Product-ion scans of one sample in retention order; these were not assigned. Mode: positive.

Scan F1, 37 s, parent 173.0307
80.9935 <3>;
86.0973 <8>;
99.0041 <12>;
104.0094 <9>;
122.0198 <71>;
132.0041 <68>;
132.1026 <2>;
150.0147 <100>

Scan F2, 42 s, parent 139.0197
56.9658 <100>;
67.9938 <3>;
76.9991 <10>;
79.0221 <17>;
86.0044 <15>;
95.0096 <3>;
97.9916 <4>;
97.9954 <8>;
107.0006 <52>;
113.9645 <2>;
116.0059 <58>;
125.0112 <2>

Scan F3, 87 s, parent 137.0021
56.9657 <3>;
67.0551 <4>;
67.9938 <3>;
76.9992 <15>;
79.0221 <4>;
81.0456 <6>;
81.0707 <41>;
86.0044 <28>;
92.0581 <3>;
95.0095 <5>;
95.0863 <25>;
97.9954 <11>;
99.9900 <3>;
107.0006 <84>;
107.9898 <2>;
109.0655 <3>;
109.0767 <3>;
109.1013 <2>;
116.0059 <100>;
119.0688 <3>;
120.0018 <2>;
125.0112 <5>

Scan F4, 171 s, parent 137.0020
56.9657 <3>;
57.0709 <2>;
67.0551 <5>;
67.9939 <5>;
76.9992 <20>;
81.0707 <40>;
86.0044 <22>;
91.0551 <3>;
92.0585 <4>;
93.0708 <3>;
95.0095 <4>;
95.0608 <2>;
95.0863 <25>;
97.9954 <13>;
107.0007 <83>;
107.9902 <2>;
109.0766 <2>;
116.0059 <100>;
120.0023 <4>;
125.0111 <6>

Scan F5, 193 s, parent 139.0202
56.9658 <98>;
58.9888 <3>;
61.0406 <3>;
63.9987 <2>;
67.9939 <4>;
76.9992 <20>;
79.0221 <45>;
86.0044 <25>;
95.0097 <4>;
97.0654 <2>;
97.9962 <14>;
107.0007 <100>;
107.9903 <2>;
111.0447 <2>;
111.0925 <4>;
116.0059 <99>;
120.0023 <3>;
125.0113 <4>

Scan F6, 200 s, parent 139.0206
56.9658 <89>;
67.9938 <4>;
76.9991 <20>;
79.0221 <41>;
86.0044 <27>;
95.0100 <4>;
97.9953 <14>;
107.0006 <100>;
116.0059 <98>;
120.0019 <3>;
125.0113 <4>

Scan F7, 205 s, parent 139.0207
56.9658 <83>;
67.9938 <3>;
76.9991 <19>;
79.0221 <35>;
86.0044 <22>;
95.0095 <3>;
97.9962 <16>;
107.0006 <94>;
108.9959 <2>;
116.0059 <100>;
120.0021 <3>;
125.0111 <6>

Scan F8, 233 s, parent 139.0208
56.9657 <90>;
67.9938 <4>;
76.9991 <18>;
79.0220 <29>;
86.0043 <24>;
95.0094 <4>;
97.9963 <15>;
99.9899 <2>;
107.0006 <90>;
108.9954 <2>;
110.9969 <2>;
111.0922 <3>;
116.0059 <100>;
120.0020 <3>;
125.0110 <5>

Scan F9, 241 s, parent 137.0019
67.0551 <8>;
76.9991 <24>;
79.0222 <5>;
79.8767 <3>;
81.0707 <68>;
86.0045 <23>;
92.0583 <6>;
95.0863 <44>;
97.9955 <10>;
107.0006 <100>;
116.0059 <86>

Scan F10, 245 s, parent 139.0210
56.9658 <96>;
67.9937 <4>;
76.9991 <20>;
79.0221 <31>;
86.0044 <24>;
95.0097 <4>;
97.9963 <16>;
107.0006 <97>;
111.0923 <3>;
116.0059 <100>;
120.0018 <3>;
125.0112 <5>

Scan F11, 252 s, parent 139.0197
56.9658 <98>;
67.9938 <6>;
76.9991 <14>;
79.0221 <26>;
86.0044 <24>;
95.0095 <5>;
97.9952 <13>;
98.9849 <2>;
107.0006 <86>;
110.9970 <2>;
116.0059 <100>;
120.0023 <3>;
125.0110 <4>

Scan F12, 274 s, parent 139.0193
56.9658 <95>;
67.9938 <3>;
76.9991 <18>;
79.0220 <24>;
86.0044 <24>;
95.0096 <4>;
97.9962 <17>;
107.0006 <100>;
111.0924 <2>;
116.0059 <98>;
120.0023 <4>;
125.0112 <5>

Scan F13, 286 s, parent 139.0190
56.9658 <96>;
67.9938 <3>;
76.9991 <19>;
79.0221 <23>;
86.0044 <24>;
95.0097 <5>;
97.9964 <13>;
107.0006 <92>;
116.0059 <100>;
120.0021 <2>;
125.0111 <3>

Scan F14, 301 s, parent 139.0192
56.9657 <97>;
67.9938 <5>;
76.9991 <19>;
79.0220 <24>;
86.0043 <25>;
95.0095 <3>;
97.9951 <15>;
98.9850 <2>;
107.0006 <85>;
107.9901 <2>;
111.0922 <3>;
116.0058 <100>;
120.0022 <3>;
125.0113 <4>

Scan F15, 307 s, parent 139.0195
56.9658 <100>;
63.9987 <2>;
67.9938 <4>;
76.9991 <16>;
79.0221 <22>;
86.0044 <24>;
95.0095 <3>;
97.9953 <13>;
107.0006 <92>;
108.9953 <2>;
110.9968 <2>;
111.0924 <3>;
116.0059 <91>;
120.0020 <3>;
125.0110 <3>

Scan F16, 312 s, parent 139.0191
56.9658 <100>;
67.9938 <4>;
76.9991 <20>;
79.0221 <24>;
86.0044 <30>;
95.0096 <5>;
97.9953 <14>;
107.0006 <97>;
108.9957 <2>;
116.0059 <100>;
120.0019 <4>;
125.0109 <5>

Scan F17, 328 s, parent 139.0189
56.9658 <100>;
67.9939 <4>;
76.9991 <19>;
79.0221 <21>;
86.0044 <21>;
95.0095 <3>;
97.9963 <14>;
107.0006 <94>;
110.9967 <3>;
116.0059 <91>;
120.0019 <4>;
125.0109 <3>

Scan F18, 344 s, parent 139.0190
56.9658 <100>;
67.9939 <5>;
76.9991 <21>;
79.0221 <21>;
86.0044 <25>;
95.0096 <5>;
97.9964 <14>;
107.0007 <95>;
110.9968 <2>;
116.0059 <99>;
120.0020 <4>;
125.0112 <4>

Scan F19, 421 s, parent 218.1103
92.9897 <1>;
131.0020 <1>;
149.0129 <1>;
153.9598 <1>;
176.9731 <1>;
177.0072 <1>;
202.0779 <1>;
203.0861 <27>;
218.1097 <100>

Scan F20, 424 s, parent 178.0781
76.9994 <3>;
86.0045 <3>;
97.9952 <16>;
100.0764 <4>;
107.0006 <74>;
116.0059 <77>;
125.0113 <4>;
137.0021 <14>;
146.0077 <13>;
178.0783 <100>

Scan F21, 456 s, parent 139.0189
56.9658 <100>;
67.9938 <3>;
76.9991 <15>;
79.0221 <18>;
86.0044 <19>;
95.0095 <2>;
97.0655 <4>;
97.9953 <13>;
107.0006 <91>;
110.9971 <3>;
111.0924 <2>;
116.0059 <85>;
120.0022 <5>;
125.0109 <4>

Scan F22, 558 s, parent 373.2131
74.0973 <100>;
268.0975 <59>;
286.1078 <13>;
300.1237 <13>

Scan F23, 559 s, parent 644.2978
268.0974 <100>;
286.1081 <21>;
300.1237 <36>

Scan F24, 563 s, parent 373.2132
74.0973 <100>;
268.0974 <56>;
286.1078 <12>;
300.1246 <9>

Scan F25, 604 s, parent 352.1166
67.9970 <4>;
79.0220 <5>;
81.9467 <4>;
170.9362 <4>;
273.9272 <15>;
282.9507 <4>;
321.2361 <4>;
332.7327 <5>;
334.1060 <16>;
352.1172 <100>

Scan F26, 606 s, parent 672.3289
268.0974 <100>;
286.1078 <20>;
314.1393 <31>

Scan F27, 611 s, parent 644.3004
268.0975 <100>;
286.1076 <22>;
314.1393 <27>

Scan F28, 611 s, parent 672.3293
268.0975 <100>;
286.1081 <21>;
314.1395 <40>

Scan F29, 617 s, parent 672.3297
268.0975 <100>;
286.1080 <15>;
314.1394 <30>

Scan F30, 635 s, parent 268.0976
86.0973 <10>;
93.9970 <3>;
112.0911 <3>;
136.0618 <3>;
193.8989 <3>;
212.1077 <7>;
227.1396 <11>;
227.1763 <12>;
259.9745 <3>;
268.0977 <100>

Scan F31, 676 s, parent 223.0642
60.0124 <22>;
119.0616 <25>;
209.0131 <41>;
223.0652 <100>

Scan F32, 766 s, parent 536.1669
73.0477 <27>;
91.0579 <13>;
107.9848 <3>;
149.0455 <40>;
167.0561 <30>;
221.0841 <9>;
223.0632 <7>;
225.0444 <6>;
239.0954 <10>;
281.0518 <35>;
283.0316 <6>;
299.0334 <3>;
299.0625 <100>;
341.0189 <4>;
344.9778 <10>;
359.0282 <6>;
360.1072 <3>;
415.0377 <11>

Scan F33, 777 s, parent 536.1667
73.0477 <22>;
91.0583 <14>;
149.0452 <49>;
158.9599 <5>;
167.0555 <34>;
221.0845 <9>;
225.0443 <9>;
239.0959 <14>;
281.0519 <52>;
283.0283 <5>;
299.0624 <100>;
344.9792 <12>;
359.0299 <8>;
415.0380 <10>

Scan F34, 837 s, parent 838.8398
90.9774 <44>;
158.9645 <49>;
179.0825 <2>;
194.1946 <2>;
226.9520 <100>;
227.8667 <2>;
362.9274 <10>;
430.9176 <5>;
775.5894 <3>

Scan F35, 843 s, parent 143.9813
56.9658 <18>;
61.0082 <12>;
61.9286 <4>;
70.0135 <72>;
70.0660 <4>;
71.0116 <6>;
72.0817 <3>;
79.0187 <100>;
80.0166 <8>;
82.0233 <7>;
88.0239 <19>;
89.0219 <3>;
91.0289 <12>;
98.0609 <13>;
98.0972 <2>;
102.9551 <9>;
103.0545 <2>;
120.9654 <27>;
143.9811 <4>

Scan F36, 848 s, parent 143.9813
56.9657 <16>;
61.0082 <13>;
70.0135 <77>;
71.0115 <6>;
79.0187 <100>;
80.0167 <8>;
82.0233 <7>;
88.0239 <17>;
91.0285 <13>;
98.0608 <3>;
100.0338 <2>;
120.9655 <3>

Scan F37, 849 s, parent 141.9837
56.9657 <19>;
59.9311 <15>;
67.9939 <13>;
68.9916 <8>;
74.9762 <4>;
76.9991 <69>;
77.9970 <46>;
79.0221 <13>;
80.0035 <8>;
81.0178 <8>;
86.0044 <94>;
87.0022 <59>;
89.0092 <39>;
95.0096 <13>;
96.0074 <11>;
98.0141 <63>;
100.0150 <11>;
100.9575 <31>;
101.0038 <15>;
101.0131 <4>;
107.0193 <7>;
109.0201 <14>;
110.0178 <12>;
113.9643 <4>;
118.9679 <100>;
128.9634 <4>;
141.9838 <9>

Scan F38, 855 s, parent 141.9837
56.9657 <19>;
59.9312 <8>;
67.9939 <14>;
68.9918 <8>;
72.0813 <3>;
74.9762 <3>;
76.9991 <69>;
77.9971 <37>;
79.0221 <13>;
80.0036 <5>;
80.0255 <3>;
81.0178 <5>;
86.0044 <100>;
87.0023 <50>;
89.0089 <41>;
95.0096 <15>;
96.0074 <7>;
98.0141 <52>;
100.0148 <9>;
100.9574 <18>;
101.0038 <18>;
101.0127 <2>;
107.0189 <7>;
109.0201 <8>;
110.0181 <14>;
113.9645 <6>;
118.9679 <62>;
141.9842 <4>

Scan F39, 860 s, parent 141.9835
56.9658 <19>;
59.9313 <7>;
67.9939 <13>;
68.9921 <9>;
72.0818 <3>;
74.9765 <6>;
76.9991 <67>;
77.9970 <45>;
79.0221 <13>;
80.0038 <5>;
80.0256 <4>;
81.0181 <6>;
86.0043 <100>;
87.0022 <57>;
89.0089 <44>;
95.0097 <18>;
96.0074 <9>;
98.0141 <60>;
100.0150 <10>;
100.9576 <14>;
101.0042 <30>;
101.0131 <5>;
107.0191 <9>;
109.0202 <16>;
110.0185 <7>;
113.1084 <4>;
118.9679 <60>;
141.9840 <5>

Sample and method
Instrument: Q Exactive
Preparation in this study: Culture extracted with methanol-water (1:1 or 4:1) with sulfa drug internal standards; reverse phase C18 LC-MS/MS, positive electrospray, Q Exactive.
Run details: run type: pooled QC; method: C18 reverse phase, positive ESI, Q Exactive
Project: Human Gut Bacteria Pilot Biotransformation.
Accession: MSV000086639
